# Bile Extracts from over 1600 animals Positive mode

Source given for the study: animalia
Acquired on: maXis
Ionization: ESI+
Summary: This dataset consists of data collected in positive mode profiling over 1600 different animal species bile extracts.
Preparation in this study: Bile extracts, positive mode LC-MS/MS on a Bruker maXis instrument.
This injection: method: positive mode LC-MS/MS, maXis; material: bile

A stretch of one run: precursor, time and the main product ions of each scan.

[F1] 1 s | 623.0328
mz,intensity
125.9913,48
269.9353,41
287.9468,51
289.9418,80
290.9281,40
291.9399,46
329.9562,47
331.9554,127
333.9488,45
351.9603,104
353.9544,57
373.9617,49
393.9700,244
395.9666,47
413.9742,163
415.9721,155
455.9860,210
457.9860,64
475.9916,219
477.9890,430
478.9854,48
540.0057,999
541.0101,116
558.0171,354
559.0267,44
623.0325,925

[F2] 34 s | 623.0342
mz,intensity
287.9488,68
289.9415,54
331.9522,118
351.9553,85
353.9485,46
391.9740,40
393.9705,193
395.9683,42
413.9779,138
415.9743,148
455.9847,182
457.9767,70
475.9911,215
477.9887,379
478.9881,52
540.0082,999
541.0071,130
558.0171,349
623.0332,933

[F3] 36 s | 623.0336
mz,intensity
287.9473,59
289.9416,76
290.9294,42
291.9361,65
329.9529,45
331.9572,96
333.9498,44
351.9560,98
353.9580,49
393.9710,231
395.9617,45
413.9759,154
415.9713,158
455.9838,186
457.9822,76
475.9920,224
477.9891,422
478.9867,66
540.0061,999
541.0063,158
558.0172,372
623.0332,984

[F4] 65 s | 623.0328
mz,intensity
125.9922,47
247.9339,40
287.9450,51
289.9435,89
290.9278,43
291.9385,43
329.9585,49
331.9529,132
351.9580,90
352.9501,45
353.9532,53
373.9659,50
391.9746,44
393.9704,259
413.9741,173
415.9707,153
455.9854,237
457.9845,65
475.9958,238
477.9892,395
478.9807,56
540.0074,999
541.0096,131
558.0158,363
559.0248,49
623.0325,915

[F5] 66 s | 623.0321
mz,intensity
125.9901,43
287.9455,52
289.9424,84
290.9280,58
291.9402,43
329.9589,43
331.9536,105
333.9484,43
351.9590,92
353.9550,52
373.9617,41
393.9702,231
395.9630,44
413.9753,140
415.9737,146
455.9891,191
457.9854,75
475.9932,237
477.9893,392
478.9876,43
540.0067,999
541.0090,115
558.0186,307
559.0213,49
623.0320,893

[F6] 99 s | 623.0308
mz,intensity
289.9430,74
290.9285,54
331.9532,126
333.9433,45
351.9589,89
393.9674,192
395.9638,45
413.9762,146
415.9736,139
455.9874,194
457.9820,75
475.9921,222
477.9883,392
478.9789,40
540.0057,999
541.0047,99
558.0169,323
623.0318,988

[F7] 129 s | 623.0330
mz,intensity
245.9340,47
287.9438,46
289.9431,66
291.9372,51
329.9598,51
331.9539,133
333.9483,47
351.9591,97
353.9539,50
373.9663,45
393.9697,260
395.9682,57
413.9747,152
415.9730,146
416.9615,44
455.9876,223
457.9844,56
475.9974,244
477.9885,399
478.9924,47
540.0068,999
541.0063,109
558.0157,310
623.0317,926

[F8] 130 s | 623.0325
mz,intensity
125.9894,42
269.9371,42
287.9482,50
289.9436,72
291.9413,40
329.9553,43
331.9533,141
351.9598,94
353.9543,64
393.9696,232
395.9666,45
413.9764,153
415.9734,136
455.9886,195
457.9851,66
475.9941,244
477.9884,400
478.9848,49
540.0068,999
541.0096,130
558.0182,328
559.0225,47
623.0316,864

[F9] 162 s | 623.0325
mz,intensity
269.9366,43
289.9447,70
291.9374,49
311.9504,40
329.9611,49
331.9528,106
351.9634,82
353.9495,43
373.9654,42
393.9706,223
413.9739,146
415.9703,115
455.9856,160
457.9813,50
475.9926,174
477.9904,365
478.9803,43
540.0065,999
541.0042,124
558.0150,314
623.0321,921

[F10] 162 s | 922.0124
mz,intensity
301.0721,193
302.0739,40
303.0580,11
677.9716,9
789.9661,22
791.0082,10
922.0138,999

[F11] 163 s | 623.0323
mz,intensity
125.9901,46
269.9366,67
287.9462,46
289.9430,78
290.9275,49
291.9363,48
329.9564,52
331.9528,132
333.9501,42
351.9569,89
353.9520,60
373.9640,48
393.9689,270
395.9647,48
413.9774,158
415.9705,130
416.9598,45
455.9887,209
457.9800,69
475.9932,233
477.9879,429
478.9891,58
540.0055,999
541.0075,123
558.0164,405
559.0129,42
623.0327,925

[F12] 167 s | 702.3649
mz,intensity
114.0643,55
127.0788,76
131.0674,59
155.0860,217
159.0764,58
183.1129,165
187.0784,55
199.1049,73
201.1220,78
202.1166,52
211.1241,52
216.1000,65
229.0864,78
229.1207,258
230.1292,53
256.0847,74
256.1221,166
274.1368,999
275.1376,152
316.1523,92
326.1784,71
328.1791,87
339.8134,57
373.0933,72
377.1349,74
394.0125,56
422.0267,52
429.2415,196
430.2260,70
431.2309,57
461.2282,79
465.9630,59
480.4206,53
550.2560,55
602.0021,90
644.0052,148

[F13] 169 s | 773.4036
mz,intensity
155.0813,106
173.0882,80
191.1046,87
201.1295,48
229.1174,122
230.1154,75
248.1238,69
256.1256,118
316.1257,43
316.1542,62
327.1644,187
328.1818,152
345.1743,999
346.1533,70
346.1803,127
429.2307,145
446.1960,65
446.2270,75
479.9761,43
622.0283,42

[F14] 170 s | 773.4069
mz,intensity
155.0815,165
173.0950,67
191.1053,169
201.1237,118
215.1051,40
229.1181,168
230.1154,66
238.1185,58
248.1235,40
249.1301,55
256.1284,172
300.1910,42
327.1639,207
328.1808,119
345.1764,999
346.1763,156
357.1691,45
411.2201,65
428.2105,42
429.2303,107
446.2186,100
684.3303,42
773.4168,48

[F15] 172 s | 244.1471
mz,intensity
100.9983,57
105.0671,46
109.1039,56
114.0855,141
116.0665,101
117.0808,50
120.0835,56
129.0664,87
129.1008,999
130.1062,134
141.1036,170
143.0127,55
154.0725,49
157.0924,84
158.0665,48
159.1127,255
169.0997,74
175.1295,48
183.1299,56
185.1036,56
186.1253,483
187.1186,71
204.1124,78
204.1367,51
217.1320,72
222.9988,55
227.1872,53
241.0172,63

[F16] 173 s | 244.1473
mz,intensity
105.0708,42
109.1014,41
115.1002,59
116.0721,150
120.0785,48
127.0791,49
129.0391,43
129.1004,999
136.0686,47
139.0856,63
141.1012,67
154.0699,42
159.1120,296
160.1141,96
169.0949,87
172.1118,51
186.1235,421
187.1217,110
196.0710,47
201.0031,41
204.1342,49
206.8998,46
210.1105,45
211.0060,42
212.1231,40
224.0714,52
224.0905,92
225.0920,45
226.1244,42

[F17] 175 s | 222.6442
mz,intensity
101.1148,42
116.0691,618
129.1002,999
130.1045,66
139.1224,52
140.1045,61
151.0838,223
152.0455,55
152.0892,63
185.1179,72
193.1380,43
195.1169,50
196.0978,41
199.1044,49
212.1465,102
213.1217,49
216.9702,60
217.1183,193

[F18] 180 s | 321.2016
mz,intensity
101.0755,80
105.0553,71
105.0718,61
120.0794,137
129.1004,167
130.9832,56
133.0875,52
135.0756,64
142.0378,53
147.1104,250
150.0750,56
169.0618,103
181.0771,86
185.1606,155
214.1005,70
217.1077,55
226.1619,98
227.1324,68
232.1062,64
242.0724,72
244.1036,63
244.1636,999
244.9286,53
245.1660,176
245.2149,54
256.0634,78
256.0973,116
261.1012,81
296.1495,54
299.1594,119
303.0989,67
311.1395,57
317.0572,55

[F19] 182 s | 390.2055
mz,intensity
110.0690,349
116.0693,999
117.0755,145
149.0202,113
161.0945,82
164.0877,76
164.1242,155
167.0928,687
171.1519,229
178.0579,282
181.1071,78
195.0904,419
196.0910,98
207.0789,73
213.0947,90
253.0884,115
259.0803,302
264.0720,68
266.1662,90
272.1292,78
275.0844,98
283.1246,76
291.1219,73
294.1543,228
310.1151,165
311.1086,82
312.1597,74
321.1630,102
322.1517,101
332.1033,100
339.1255,88
365.2311,330
366.2380,74
367.1313,339
381.1697,93
382.1949,81

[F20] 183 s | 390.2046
mz,intensity
110.0698,658
116.0702,999
117.0604,81
117.0737,100
120.0865,76
122.0724,98
150.0641,75
156.0771,129
159.0874,93
164.1184,164
165.0792,65
167.0950,600
171.1468,274
178.0628,197
179.0679,66
195.0863,637
196.0831,75
207.0889,103
213.0959,142
215.1407,80
244.1283,93
259.0822,469
264.1106,73
291.1821,69
292.1011,89
293.0898,75
294.1594,227
310.1135,335
322.1417,76
326.1534,73
327.1565,113
332.0710,75
349.1305,125
363.1730,95
365.2255,227
367.1375,260

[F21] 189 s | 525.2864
mz,intensity
115.0637,45
120.0811,258
130.0636,103
132.0811,58
144.0770,78
158.0846,54
159.0924,999
160.0900,131
187.0789,78
188.0802,49
207.1124,140
213.1260,48
217.0876,63
246.1245,182
247.1314,86
274.1150,179
275.1011,460
276.1002,79
292.1290,114
393.1987,78
492.2331,53
525.2891,289

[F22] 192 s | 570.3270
mz,intensity
110.0681,47
120.0816,62
126.0627,67
136.0736,48
183.1147,69
195.1002,75
195.1209,57
197.0918,55
207.0496,51
213.1218,999
214.1248,178
223.0612,46
233.1651,182
234.1616,50
261.1552,76
273.0989,52
287.0912,67
310.1225,105
310.1709,431
311.1666,110
324.1217,80
348.9513,46
364.1177,46
373.0333,48
455.2135,55
457.2261,55
503.9115,55
570.3240,253

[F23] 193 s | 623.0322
mz,intensity
245.9396,40
269.9362,43
287.9501,55
289.9434,82
291.9395,43
329.9583,47
331.9532,121
351.9610,96
353.9532,56
393.9694,215
413.9761,145
415.9721,146
455.9885,190
457.9864,65
475.9930,213
477.9880,371
478.9873,42
540.0069,999
541.0103,106
558.0164,358
559.0186,43
623.0322,896

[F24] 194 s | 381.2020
mz,intensity
110.0467,138
110.0711,830
111.0669,110
116.0698,999
117.0736,114
122.0673,83
126.1285,413
164.1187,78
167.0908,483
168.1028,160
171.1495,272
178.0632,459
195.0885,906
196.0887,79
199.1436,147
225.1968,262
226.1152,112
230.1004,79
253.1865,105
266.1677,81
276.1434,112
293.1755,79
294.1476,174
309.0816,161
309.1299,121
331.0502,158
331.1133,236
345.1621,146
348.1379,83
363.0981,81
363.1802,892
364.1820,343
365.1652,113
365.2220,177
366.1380,160
373.1294,79

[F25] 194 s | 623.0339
mz,intensity
269.9368,69
287.9467,52
289.9430,78
290.9277,44
291.9391,54
329.9549,61
331.9530,124
333.9491,53
351.9572,90
352.9446,46
353.9560,49
373.9595,42
393.9677,236
395.9657,48
413.9779,174
414.9675,42
415.9702,158
455.9879,253
457.9857,89
475.9936,261
477.9883,393
478.9865,49
540.0067,999
541.0107,115
558.0168,347
559.0236,40
623.0325,989

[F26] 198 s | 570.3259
mz,intensity
116.0740,89
120.0811,116
121.0697,46
126.0346,59
126.0554,73
147.0716,40
167.1202,45
187.1163,47
195.1162,221
201.1185,50
211.1593,63
213.1220,999
214.1236,91
222.1297,52
225.0219,48
228.1346,71
230.0470,52
230.1353,42
233.1593,145
245.1064,49
246.1279,45
261.1573,106
310.1750,758
311.1775,279
312.1926,49
313.1121,40
402.1494,45
425.2300,46
554.2963,41

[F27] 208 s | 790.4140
mz,intensity
114.0693,48
120.0695,50
126.0585,162
136.0762,100
187.1067,311
188.1122,50
195.1082,105
201.1260,52
213.1270,50
217.1372,58
236.1496,53
247.1525,47
263.1344,180
273.1055,54
284.1547,467
316.1617,47
326.1535,48
341.1021,50
364.9774,48
381.1270,62
381.2125,999
382.2134,269
393.1065,51
394.1373,49
452.5529,48
528.2914,63
529.2974,57
540.0233,51
604.2930,50
609.7774,47
704.4940,45
711.9163,58
713.9890,47
729.9004,52
757.2410,52
757.3219,64

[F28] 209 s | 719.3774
mz,intensity
120.0802,48
126.0538,52
136.0743,82
195.1116,130
213.1225,699
214.1261,77
217.1322,78
235.1427,128
245.1244,89
263.1372,114
310.1746,999
311.1808,166
457.2465,70

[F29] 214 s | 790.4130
mz,intensity
126.0476,187
136.0746,155
152.0591,52
187.1063,209
195.0902,105
195.1131,113
196.9660,43
201.1281,44
217.1306,66
235.1465,92
245.1210,77
248.0800,44
263.1434,63
284.1059,78
284.1607,616
285.1685,135
310.1802,80
311.1724,43
316.1685,49
372.1899,57
381.2172,999
382.1518,57
382.2143,240
392.2007,48
410.1830,60
468.7033,42
507.2505,47
528.2772,139
529.2747,65
576.3159,50
591.1060,43
604.3258,73
644.0175,52
693.3291,43
729.9045,67
729.9471,65

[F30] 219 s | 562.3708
mz,intensity
109.0627,32
143.1222,30
180.0679,30
225.1690,32
232.0558,34
248.0874,32
294.0428,38
327.0723,29
337.2078,51
357.0909,31
436.2866,72
436.3593,32
437.2862,43
437.3510,150
438.3120,40
438.3486,46
440.2884,81
562.3675,999

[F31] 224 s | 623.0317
mz,intensity
125.9902,46
269.9375,51
274.9322,46
287.9440,47
289.9402,76
290.9269,48
291.9385,49
309.9541,53
311.9492,42
329.9579,53
331.9555,134
333.9489,51
351.9601,118
353.9565,48
373.9636,48
391.9756,42
393.9697,254
413.9753,159
415.9731,171
455.9867,231
457.9837,71
475.9949,228
477.9886,457
478.9852,55
540.0051,999
541.0068,116
558.0165,380
559.0187,54
623.0334,962

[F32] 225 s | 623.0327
mz,intensity
125.9906,52
204.9724,43
269.9380,48
287.9470,51
289.9423,84
290.9261,50
291.9381,49
329.9578,44
331.9514,122
351.9582,98
353.9548,47
393.9703,254
395.9637,47
413.9781,174
415.9718,132
416.9597,43
455.9890,218
457.9854,75
475.9910,238
477.9910,382
478.9835,68
540.0065,999
541.0097,94
558.0167,397
559.0215,49
623.0326,882

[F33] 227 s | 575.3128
mz,intensity
194.1158,17
197.0660,14
217.1638,14
233.1250,16
233.1425,16
234.1464,25
263.1275,23
449.3065,37
450.2230,28
450.2989,326
451.3033,98
452.3240,15
575.3154,999

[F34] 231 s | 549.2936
mz,intensity
131.0808,58
147.1074,50
148.0051,155
180.0676,125
184.0783,48
189.0874,55
191.0776,50
213.1278,87
238.8715,54
241.1988,57
242.0854,50
255.1110,61
263.0823,57
272.0439,62
307.9604,63
314.0610,48
337.0646,48
339.2751,49
340.8835,62
349.1130,49
349.2014,55
355.1323,50
377.8188,57
407.2203,81
418.1343,57
424.2375,93
424.2892,154
425.2483,69
425.2966,222
427.2382,69
454.1544,57
491.2432,49
494.2581,69
534.2011,62
549.3011,999

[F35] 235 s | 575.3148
mz,intensity
120.0774,16
208.0603,16
233.1392,24
234.1455,39
235.1459,20
449.3231,36
450.3000,390
451.3000,121
452.3044,18
575.3134,999

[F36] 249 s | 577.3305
mz,intensity
123.1120,40
126.0231,91
135.1182,43
161.1344,47
173.1387,38
189.1321,42
190.9528,36
199.1473,91
211.1527,37
213.1651,69
215.1685,37
217.1463,45
231.1821,37
236.0704,57
240.9755,37
253.2034,47
268.1542,36
274.1636,41
299.2031,43
405.3277,36
417.0506,36
451.3190,51
452.3215,297
453.3209,98
481.2615,38
502.3066,50
507.2187,36
521.3122,40
534.2203,58
538.2488,45
541.0425,40
552.2388,77
556.2703,49
577.3311,999

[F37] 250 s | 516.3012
mz,intensity
126.0219,504
131.0829,115
145.0993,129
147.1152,102
148.0010,101
157.1030,116
159.1098,101
185.1343,82
199.1478,143
208.0637,999
209.0657,126
209.1346,88
211.1441,138
213.1656,713
215.1736,84
222.0821,135
227.1390,119
227.1703,117
237.1550,102
239.1806,90
250.0742,321
254.2044,95
255.1712,365
256.1768,84
307.2436,131
319.2421,130
335.2369,191
336.2389,108
337.2457,188
353.2474,817
354.2492,236
355.2593,82
371.2376,83
460.2546,159
462.2620,141
478.2595,114

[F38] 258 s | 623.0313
mz,intensity
287.9453,45
289.9402,79
290.9288,52
291.9422,43
329.9605,46
331.9522,127
333.9433,41
351.9585,83
353.9554,52
393.9687,226
395.9661,47
413.9774,156
415.9716,149
455.9877,215
457.9856,55
475.9933,245
477.9908,457
478.9895,56
540.0059,999
541.0088,150
558.0164,353
623.0323,960

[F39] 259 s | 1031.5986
mz,intensity
208.0629,126
337.2508,243
462.1216,40
462.2664,999
463.2694,305
464.2596,83
480.1950,69
480.2765,513
481.2800,158
498.2114,42
498.2921,487
499.2902,149
500.2938,51
516.3004,368
517.3010,130
538.2759,42

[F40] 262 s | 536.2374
mz,intensity
126.0210,236
147.1198,58
148.0043,294
159.1148,95
175.1495,52
199.1516,83
201.1635,69
205.1924,45
208.0632,47
213.1586,54
223.2029,39
253.1909,47
287.2231,66
294.2397,48
325.2397,50
337.2517,61
391.2065,41
395.2481,110
411.2503,46
412.2595,46
412.3100,125
413.2236,50
413.2602,63
462.2118,43
462.2692,72
464.2747,39
484.2476,91
500.2276,96
501.2284,68
502.2296,130
518.1247,54
518.2283,345
519.2190,167
520.2397,235
534.2112,87
536.2320,999
